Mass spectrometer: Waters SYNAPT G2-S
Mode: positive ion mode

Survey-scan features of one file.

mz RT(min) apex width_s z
703.5704 6.41 1.4e3 76 -
802.5321 6.41 1.1e3 26 -
784.5411 6.41 8.7e2 17 -
185.1147 6.41 8.2e2 49 -
197.9152 6.41 5.8e2 34 -
778.5299 6.49 1.4e3 41 -
599.5003 6.49 1.3e3 42 -
114.9720 6.49 8.5e2 50 -
576.5036 6.49 8.1e2 34 -
601.5133 6.55 1.6e3 30 -
786.4998 6.55 1.5e3 66 -
624.5039 6.63 1.1e3 45 -
785.5822 6.63 1.0e3 21 -
812.6128 6.63 8.6e2 34 -
735.5680 6.69 9.5e2 42 -
772.5650 6.69 9.3e2 38 -
788.5206 6.84 1.3e3 50 -
815.5322 6.84 9.8e2 67 -
730.5328 6.84 9.7e2 47 -
719.5356 6.90 8.7e2 42 -
754.5321 6.90 7.6e2 34 -
271.2044 7.04 1.4e3 88 -
231.1371 7.04 1.1e3 88 -
175.1118 7.12 1.5e3 50 -
281.1890 7.12 1.4e3 26 -
215.1425 7.12 1.3e3 54 -
265.1952 7.12 1.3e3 26 -
165.1270 7.12 1.3e3 30 -
509.2839 7.18 1.6e3 42 -
435.2875 7.18 1.3e3 30 -
267.0968 7.25 1.6e3 21 -
811.3842 7.25 1.3e3 17 -
135.0805 7.25 8.3e2 35 -
277.5956 7.33 1.6e3 21 -
347.1814 7.33 1.0e3 38 -
349.1972 7.33 9.4e2 51 -
661.3936 7.33 8.7e2 21 -
815.3986 7.39 1.6e3 25 -
425.3025 7.39 1.5e3 33 -
243.1734 7.39 1.5e3 38 -
